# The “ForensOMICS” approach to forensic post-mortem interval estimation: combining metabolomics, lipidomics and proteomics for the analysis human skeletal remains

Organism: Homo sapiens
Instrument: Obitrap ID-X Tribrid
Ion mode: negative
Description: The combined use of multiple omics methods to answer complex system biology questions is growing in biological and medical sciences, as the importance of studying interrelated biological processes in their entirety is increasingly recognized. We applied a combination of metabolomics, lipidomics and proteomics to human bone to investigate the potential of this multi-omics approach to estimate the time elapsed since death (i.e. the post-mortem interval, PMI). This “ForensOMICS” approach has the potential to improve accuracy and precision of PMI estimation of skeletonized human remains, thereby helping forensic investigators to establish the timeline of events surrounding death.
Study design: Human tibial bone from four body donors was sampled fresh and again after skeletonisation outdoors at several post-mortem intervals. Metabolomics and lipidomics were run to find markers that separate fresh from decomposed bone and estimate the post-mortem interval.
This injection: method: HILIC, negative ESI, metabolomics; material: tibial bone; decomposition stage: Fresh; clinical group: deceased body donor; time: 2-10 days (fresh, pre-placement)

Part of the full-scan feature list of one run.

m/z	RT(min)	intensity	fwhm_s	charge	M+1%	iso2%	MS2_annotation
699.539	7.12	3.0e5	5	1	45	-
899.623	7.12	2.5e5	6	1	56	-
819.633	7.13	4.1e6	7	1	53	15
831.633	7.13	2.1e6	6	1	52	-
887.619	7.14	4.4e5	6	1	56	-
951.667	7.14	3.9e5	8	1	84	-
957.703	7.14	3.1e5	9	-	-	-
936.682	7.16	8.0e5	14	-	-	-
845.648	7.20	2.0e6	6	1	58	17
733.560	7.20	1.0e6	7	1	52	-
893.668	7.20	2.6e5	19	-	-	-
919.685	7.21	3.6e5	23	1	65	-
961.694	7.23	1.8e6	17	1	64	-
781.616	7.23	2.8e5	6	1	59	-
1065.777	7.23	2.7e5	24	-	-	-
568.492	7.26	3.7e6	5	1	36	7	C34H66NO5-
585.482	7.26	5.9e5	6	1	37	7
489.393	7.26	2.9e5	6	-	-	-
558.464	7.27	8.7e5	5	1	34	34
682.469	7.27	4.3e5	6	1	57	16
777.586	7.27	2.6e5	6	1	55	-
807.632	7.28	2.3e6	6	1	52	14
683.544	7.28	2.5e5	7	1	45	-
779.601	7.29	4.4e5	6	1	57	-
607.456	7.29	3.8e5	5	1	40	11
598.503	7.30	8.6e5	5	1	42	-
588.474	7.30	3.3e5	6	1	45	27
695.543	7.31	4.6e5	6	1	46	12
809.611	7.31	2.5e5	6	1	78	-
833.648	7.32	1.7e6	6	1	63	12
719.544	7.32	1.1e6	6	1	47	-
788.578	7.32	3.2e5	6	1	63	-
681.529	7.34	3.0e5	6	1	43	-
987.710	7.35	1.4e6	20	1	65	-
709.559	7.36	1.4e6	6	1	46	12
721.560	7.38	1.7e6	6	1	44	12
759.575	7.38	6.0e5	7	1	47	-
767.565	7.38	2.9e5	7	1	49	19
755.565	7.38	2.7e5	5	1	44	16
778.557	7.39	6.2e6	5	1	47	12
819.632	7.39	2.5e6	7	1	54	17
846.544	7.39	7.4e5	5	1	43	16
946.703	7.39	4.1e5	22	-	-	-
887.619	7.39	3.2e5	6	1	52	-
845.647	7.43	2.1e6	8	1	58	17
747.575	7.43	1.9e6	7	1	48	15
793.581	7.44	2.5e5	8	1	54	-
911.569	7.44	2.5e5	6	-	-	-
775.595	7.45	9.9e6	6	1	50	14	C42H84N2O8P-
843.581	7.46	1.1e6	6	1	49	11	C43H85N2NaO10P-
804.573	7.47	1.1e7	6	1	48	13
872.560	7.47	1.2e6	6	1	46	13
933.701	7.47	3.1e5	27	-	-	-
863.658	7.47	2.5e5	7	1	47	-
940.547	7.47	2.4e5	6	1	54	17
854.589	7.48	3.5e5	5	1	55	14	PC 38:4, C46H84NO8P [M+HCOO]-
945.699	7.49	6.5e5	23	-	-	-
681.529	7.49	4.6e5	6	1	42	-
781.544	7.49	3.2e5	6	1	50	-
917.706	7.51	2.8e5	8	1	49	-
709.559	7.52	2.6e6	6	1	45	13
971.714	7.52	5.5e5	24	-	-	-
755.565	7.52	4.8e5	5	1	49	-
807.559	7.52	3.1e5	10	1	44	-
801.610	7.55	9.9e5	6	1	52	11	SM 38:2;O2, C43H85N2O6P [M+HCOO]-
753.549	7.55	3.8e5	6	1	50	-	C43H77O10-
707.545	7.56	4.1e6	5	1	48	-
827.625	7.56	3.4e5	7	1	47	15	SM 40:3;O2, C45H87N2O6P [M+HCOO]-
775.531	7.56	3.0e5	6	1	53	-
781.581	7.58	1.7e6	6	1	48	12
773.591	7.58	8.5e5	6	1	58	-
803.562	7.58	8.4e5	6	-	-	-
1099.268	7.58	7.9e5	5	1	104	104
972.718	7.58	3.7e5	23	-	-	-
735.575	7.59	1.1e7	6	1	48	13
911.678	7.59	4.0e5	36	1	69	-
733.560	7.61	3.9e6	6	1	50	-
779.565	7.61	3.1e5	6	-	-	-
801.547	7.61	2.9e5	5	1	49	-
853.640	7.63	2.8e5	10	1	58	19
807.596	7.64	1.7e6	8	1	54	19	C47H83O10-
807.631	7.64	2.6e5	6	1	59	18
761.591	7.65	1.3e7	9	1	49	14
830.587	7.65	2.6e6	6	1	44	14
829.578	7.65	9.6e5	7	-	-	-
898.573	7.65	3.8e5	6	1	39	11
819.633	7.66	6.2e5	6	1	61	-
1041.777	7.66	2.7e5	20	1	68	28
833.575	7.67	2.6e5	6	1	63	-
833.648	7.70	5.4e5	6	1	68	-
937.695	7.71	1.6e6	20	1	61	-
994.759	7.71	2.8e5	24	-	-	-
582.508	7.72	7.2e7	5	1	38	8	C35H68NO5-
572.480	7.72	8.4e6	6	1	37	31
599.498	7.72	4.1e6	6	1	38	9
696.485	7.72	3.0e6	6	1	52	16
621.519	7.72	8.6e5	7	1	47	9
1109.989	7.72	8.4e5	4	1	79	58
536.502	7.72	5.5e5	6	1	38	6
959.716	7.72	2.9e5	19	1	63	-
650.495	7.73	2.1e6	6	1	41	9
1120.018	7.73	1.1e6	4	1	77	34
676.517	7.73	3.3e5	6	1	34	-
935.716	7.73	3.1e5	9	-	-	-
777.610	7.77	1.4e6	6	1	44	13	SM 36:0;O2, C41H85N2O6P [M+HCOO]-
833.612	7.80	6.2e5	6	1	60	-
855.594	7.80	3.8e5	6	1	64	-
787.607	7.80	5.5e6	6	1	56	18
608.524	7.82	1.7e6	6	1	38	9	C37H70NO5-
721.560	7.82	7.4e5	6	1	46	-
953.685	7.82	5.4e5	18	1	65	-
723.574	7.82	3.5e5	6	1	44	9
598.495	7.82	3.2e5	4	-	-	-
709.560	7.83	3.9e5	6	1	50	13
995.700	7.86	4.0e5	34	-	-	-
837.607	7.87	6.0e5	6	1	61	18
749.590	7.88	1.0e6	6	1	46	15
747.575	7.88	6.5e5	6	-	-	-
835.662	7.88	4.8e5	5	1	84	37
790.615	7.88	2.8e5	10	-	-	-
807.629	7.90	2.6e5	8	1	42	-
963.710	7.91	6.0e6	16	1	65	-
735.575	7.91	3.2e6	5	1	47	13
781.581	7.91	4.9e5	5	1	47	22
1031.697	7.91	3.8e5	15	1	70	-
833.648	7.91	3.6e5	6	1	61	-
989.725	7.95	8.4e6	14	1	65	-
895.684	7.95	6.4e5	11	1	56	18
1057.713	7.95	6.2e5	14	1	69	-
979.702	7.97	9.4e5	23	-	-	-
764.577	7.97	7.5e5	8	1	43	-
847.663	8.00	6.6e5	6	1	59	17
641.374	8.00	3.6e5	130	-	-	-
1006.722	8.00	3.5e5	66	-	-	-
709.560	8.00	2.7e5	5	1	56	14
1019.699	8.00	2.5e5	32	1	65	-
491.358	8.01	7.4e6	290	1	35	-
921.699	8.01	1.2e6	23	1	62	-
790.594	8.01	8.6e5	6	1	50	17
980.705	8.01	6.1e5	23	-	-	-
863.621	8.01	5.7e5	16	1	57	-
596.524	8.01	4.3e5	5	1	43	10
909.662	8.01	3.6e5	22	-	-	-
584.524	8.02	4.8e6	5	1	42	10
574.495	8.02	5.0e5	5	1	45	41
781.580	8.02	4.4e5	6	1	43	-
601.514	8.02	3.6e5	5	1	36	-
698.501	8.02	3.0e5	4	1	60	-
959.679	8.02	2.5e5	18	1	81	-
893.668	8.03	3.0e5	26	-	-	-
735.576	8.04	2.4e6	6	1	50	-
723.575	8.04	6.9e5	6	1	44	-	C43H80O8 [M-H]-
889.638	8.04	6.0e5	6	1	69	-
721.560	8.04	3.5e5	6	1	45	-
581.524	8.04	3.3e5	5	1	42	-
795.560	8.05	3.7e5	5	1	48	22
809.575	8.07	3.5e5	7	1	61	-
807.596	8.08	3.5e5	5	1	56	-
761.591	8.09	2.1e6	5	1	54	-
836.662	8.09	3.2e5	7	-	-	-
835.664	8.09	2.7e5	6	-	-	-
749.591	8.10	4.4e6	6	1	51	15	C45H81O8-
973.731	8.10	3.6e6	17	1	60	-
817.578	8.10	3.3e5	6	1	46	-
947.715	8.11	2.8e6	22	1	61	-
939.710	8.11	2.3e6	12	1	60	23
919.684	8.11	8.2e5	20	-	-	-
1173.286	8.14	6.5e5	5	1	108	109
920.689	8.14	4.7e5	16	-	-	-
596.524	8.16	2.8e6	5	1	39	9	Cer 35:1;O2, C35H69NO3 [M+HCOO]-
586.495	8.16	4.6e5	4	1	37	28
613.514	8.16	2.8e5	4	1	40	-
1045.714	8.16	2.6e5	28	-	-	-
493.358	8.17	5.4e5	223	1	31	-
837.607	8.19	1.4e6	6	1	56	-
763.573	8.19	5.4e5	17	-	-	-
723.576	8.20	6.2e5	5	1	54	15	C43H80O8 [M-H]-
730.437	8.20	5.8e5	132	-	-	-
801.622	8.20	4.3e5	6	1	52	-
931.721	8.20	3.4e5	20	1	56	-
847.664	8.22	4.4e5	6	1	51	15
891.653	8.23	3.5e5	6	1	85	-
749.591	8.24	4.9e6	6	1	49	13	C45H81O8-
737.591	8.24	4.7e6	5	1	51	13
806.588	8.24	1.1e6	5	1	55	15
783.597	8.24	1.1e6	5	1	51	13
795.597	8.24	9.4e5	6	1	48	12
817.578	8.24	3.9e5	5	1	55	-	C46H82NaO10-
709.560	8.24	2.4e5	5	1	50	16
957.736	8.25	3.7e5	14	1	79	-
805.578	8.25	3.4e5	5	-	-	-
809.576	8.25	7.1e5	5	1	49	-
821.612	8.27	7.3e5	13	1	54	-
843.594	8.27	2.7e5	6	1	51	-
917.669	8.28	9.6e5	7	1	70	-
893.564	8.28	2.9e5	6	1	63	25
763.607	8.29	3.2e7	5	1	50	14
809.612	8.29	6.3e6	5	1	53	15	C47H85O10-
775.607	8.29	4.1e6	6	1	52	15
832.602	8.29	2.7e6	6	1	42	15
831.594	8.29	1.7e6	5	-	-	-
972.718	8.29	7.9e5	19	-	-	-
835.591	8.29	6.4e5	5	1	56	-
799.584	8.29	3.7e5	5	1	61	47
900.588	8.29	3.1e5	5	1	35	-
899.581	8.29	2.9e5	5	-	-	-
803.626	8.30	4.4e6	5	1	51	-	C44H88N2O8P-
943.684	8.30	1.3e6	17	1	70	-
735.576	8.30	1.2e6	6	1	52	-
871.613	8.30	3.9e5	6	1	59	-	C45H89N2NaO10P-
1033.713	8.30	2.9e5	18	1	82	-
473.398	8.30	2.8e5	5	1	37	-
965.726	8.31	7.1e6	21	1	62	-
955.702	8.31	5.1e5	27	1	59	-
837.635	8.32	4.9e5	5	-	-	-
855.657	8.33	5.0e6	6	1	56	16	C47H91N2O6P [M+HCOO]-
923.644	8.34	5.1e5	6	1	53	-
991.742	8.36	7.3e6	14	1	67	-
1017.756	8.36	4.1e5	19	-	-	-
839.621	8.36	3.5e5	7	-	-	-
917.706	8.37	4.9e5	6	1	60	-
1059.729	8.37	4.1e5	15	1	69	-
897.628	8.37	3.5e5	5	-	-	-
829.642	8.38	3.1e6	5	1	53	14	C46H90N2O8P-
737.591	8.39	3.4e6	5	1	48	13
783.597	8.39	7.5e5	5	1	51	15	C45H83O10-
805.578	8.39	2.5e5	5	-	-	-
815.638	8.40	6.3e5	17	1	56	-
837.606	8.40	6.1e5	5	-	-	-
865.638	8.41	1.7e6	5	1	52	-
863.622	8.41	4.4e5	8	-	-	-
1095.880	8.42	3.3e5	5	1	75	34
893.564	8.42	3.0e5	6	1	59	-
763.607	8.43	2.8e7	5	1	52	15
810.616	8.43	2.7e6	6	1	26	6
831.594	8.43	1.6e6	5	-	-	-
969.700	8.43	9.9e5	7	1	65	-
799.584	8.43	4.4e5	5	-	-	-
877.659	8.43	2.9e5	20	-	-	-
899.581	8.44	2.8e5	6	-	-	-
825.601	8.45	3.7e5	7	1	77	46
789.623	8.46	2.5e7	6	1	55	16	C48H85O8-
835.627	8.46	3.9e6	7	1	59	13
857.609	8.46	1.5e6	6	1	56	16
919.580	8.46	2.6e5	6	1	70	16
925.597	8.48	2.8e5	6	-	-	-
981.719	8.49	1.4e6	26	1	63	-
808.628	8.49	4.7e5	6	-	-	-
913.692	8.49	4.3e5	16	1	54	-
851.623	8.49	4.3e5	7	1	53	-
1122.899	8.49	2.5e5	6	1	42	-
877.640	8.50	4.4e5	5	1	48	-
933.737	8.50	3.9e5	27	-	-	-
731.439	8.50	3.7e5	129	-	-	-
1023.731	8.51	3.3e5	42	-	-	-
917.706	8.53	4.3e5	6	-	-	-
594.545	8.53	4.2e5	6	1	36	9
834.644	8.54	3.7e5	6	-	-	-
610.539	8.56	1.3e7	5	1	41	9	C37H72NO5-
600.511	8.56	1.1e6	5	1	44	31
627.529	8.56	5.5e5	5	1	41	-
1029.720	8.56	4.5e5	35	1	63	-
959.752	8.56	3.9e5	17	1	68	-
911.678	8.56	3.4e5	25	-	-	-
724.517	8.56	3.2e5	5	1	60	23
678.527	8.56	3.1e5	5	1	34	-
1048.735	8.56	3.1e5	21	-	-	-
939.709	8.57	1.7e6	19	-	-	-
1007.735	8.57	8.1e5	41	1	67	-
1005.719	8.57	5.7e5	60	-	-	-
935.679	8.57	5.7e5	21	1	79	-
941.715	8.57	4.9e5	15	-	-	-
1013.725	8.57	3.7e5	55	-	-	-
943.723	8.57	3.6e5	5	1	66	-
934.741	8.57	2.7e5	12	-	-	-
865.638	8.58	1.7e6	7	1	52	22	C47H91N2NaO8P-
743.581	8.60	9.6e5	12	1	55	-
897.700	8.60	8.5e5	7	1	56	19
976.750	8.62	2.1e6	27	-	-	-
891.654	8.62	1.5e6	7	1	56	-
1021.715	8.62	4.4e5	50	1	62	-
895.684	8.62	3.8e5	29	-	-	-
967.741	8.63	5.8e6	12	1	63	19
923.716	8.63	3.8e6	8	1	60	19
937.694	8.63	1.4e6	22	1	58	-
843.657	8.63	1.4e6	6	1	55	16	C47H92N2O8P-
1047.730	8.63	4.8e5	38	-	-	-
662.571	8.63	3.8e5	6	1	47	13
1035.728	8.63	3.4e5	11	1	66	-
1178.775	8.63	2.9e5	5	1	69	25
949.731	8.64	5.7e6	22	-	-	-
636.555	8.64	1.1e6	6	1	46	10	C39H74NO5-
1031.735	8.64	4.2e5	53	-	-	-
1003.705	8.64	4.1e5	33	-	-	-
957.711	8.64	3.7e5	10	1	52	25
751.607	8.64	3.2e5	5	1	55	-
803.638	8.65	4.7e5	7	1	58	-
808.627	8.65	4.1e5	6	1	41	-
834.644	8.67	3.5e5	6	1	39	-
950.735	8.68	3.5e6	22	1	64	-
948.719	8.68	2.0e6	28	-	-	-
817.642	8.68	1.3e6	6	1	46	13	SM 39:1;O2, C44H89N2O6P [M+HCOO]-
777.623	8.68	9.4e5	9	1	47	15
1152.759	8.68	4.0e5	5	1	65	23	C59H110NO20-
1032.739	8.68	2.8e5	46	-	-	-
1004.708	8.68	2.5e5	34	-	-	-
921.700	8.69	1.4e6	24	1	57	-
961.694	8.69	1.1e6	45	1	67	-
688.586	8.69	3.4e5	8	1	37	15
1049.745	8.69	3.1e5	42	1	57	-
1017.714	8.71	2.6e5	11	-	-	-
963.710	8.72	3.0e6	25	1	60	-
987.710	8.72	1.1e6	22	1	67	-
953.751	8.72	2.9e5	19	-	-	-
1014.728	8.72	2.5e5	52	-	-	-
1016.744	8.73	2.7e5	20	-	-	-
837.607	8.77	4.7e5	5	1	68	-
945.700	8.78	3.9e6	8	1	62	-
947.715	8.78	3.5e6	27	-	-	-
989.725	8.78	2.4e6	44	1	58	-
935.753	8.80	3.5e5	7	1	55	-
973.730	8.81	2.7e6	28	1	58	-	C58H101O11-
612.555	8.81	9.3e5	5	1	38	10
791.638	8.81	7.3e5	6	1	48	14
817.653	8.83	8.4e5	6	1	53	13	SM 39:1;O2, C44H89N2O6P [M+HCOO]-
751.607	8.83	3.0e5	6	1	50	16
1016.725	8.84	8.6e5	5	1	57	-	C54H101NO13 [M+HCOO]-
1033.750	8.84	3.4e5	32	-	-	-
609.555	8.86	5.0e5	5	1	40	9
961.767	8.86	3.6e5	8	-	-	-
875.659	8.86	3.1e5	12	1	59	-
839.620	8.86	2.8e5	13	-	-	-
952.749	8.87	1.1e6	20	-	-	-
777.622	8.87	8.9e5	6	1	52	14
824.631	8.87	2.8e5	7	-	-	-
849.643	8.88	4.6e5	24	1	54	-
919.686	8.88	7.6e5	17	1	60	-
624.555	8.93	5.7e5	5	1	42	9	C38H74NO5-
971.715	8.94	3.3e6	9	1	67	-
937.734	8.94	2.6e5	8	1	68	-
993.646	8.95	3.3e5	5	1	51	-
925.660	8.96	1.8e6	6	1	58	17	C49H95N2NaO10P-
847.643	8.96	3.9e5	5	1	52	-
987.629	8.96	2.8e5	5	1	59	28
929.705	8.96	2.7e5	20	1	70	-
857.672	8.97	1.8e7	6	1	54	16	C48H94N2O8P-
797.649	8.97	3.1e5	5	1	64	18
1019.771	8.98	3.6e5	23	1	74	-
765.623	9.00	2.0e6	5	1	46	16
811.628	9.00	5.5e5	5	1	51	16	C47H87O10-
899.644	9.01	1.4e6	5	1	49	14
743.581	9.01	4.7e5	8	1	52	15
823.628	9.01	4.7e5	15	-	-	-
683.421	9.01	4.5e5	93	-	-	-
821.628	9.01	2.6e5	6	1	40	-
831.657	9.02	1.3e7	5	1	53	15
791.638	9.03	5.4e6	6	1	51	15
859.626	9.03	3.6e5	6	1	47	-
837.643	9.04	1.3e6	6	1	61	15	C49H89O10-
817.654	9.04	7.1e5	11	1	62	18
893.669	9.05	3.1e5	7	-	-	-
925.731	9.08	1.8e6	7	1	58	17
1009.751	9.08	9.5e5	20	-	-	-
983.734	9.08	9.0e5	25	1	65	-
1015.740	9.08	7.1e5	43	-	-	-
942.727	9.08	6.0e5	20	-	-	-
772.484	9.08	5.5e5	92	-	-	-
940.713	9.08	5.3e5	27	-	-	-
1011.759	9.08	2.8e5	18	-	-	-
1019.734	9.10	7.2e5	6	1	61	27
951.747	9.11	1.4e7	6	1	60	20
967.740	9.11	5.6e6	19	1	57	21
923.715	9.11	1.1e6	23	-	-	-
941.723	9.11	1.1e6	19	-	-	-
1010.754	9.11	5.9e5	20	-	-	-
773.486	9.11	3.6e5	70	-	-	-
985.740	9.11	2.8e5	24	-	-	-
943.725	9.11	2.7e5	19	1	43	-
993.756	9.14	4.7e6	19	1	64	-
924.719	9.14	6.7e5	26	-	-	-
1035.727	9.14	3.6e5	19	-	-	-
949.731	9.15	4.9e6	20	1	59	-
1061.743	9.16	2.9e5	19	1	74	33
854.670	9.17	8.4e5	5	1	53	17	C49H92NO10-
871.687	9.18	2.7e5	12	1	62	17
860.690	9.21	3.2e5	6	1	38	-
995.765	9.23	1.2e6	22	1	37	7
828.654	9.23	1.1e6	5	1	52	22
939.709	9.23	8.7e5	26	-	-	-
965.726	9.24	5.4e6	16	1	62	-
1001.759	9.24	7.6e5	49	1	54	-
684.423	9.24	2.9e5	91	-	-	-
622.576	9.25	8.5e5	5	1	43	12
833.672	9.25	5.4e5	5	1	40	15	SM 40:0;O2, C45H93N2O6P [M+HCOO]-
977.761	9.25	1.0e7	15	1	62	23
1045.749	9.25	6.3e5	15	1	65	25
991.741	9.26	4.7e6	22	1	61	-
638.571	9.28	6.2e6	5	1	41	11
628.542	9.28	4.6e5	5	1	46	35
690.602	9.31	7.5e6	5	1	49	12	C43H80NO5-
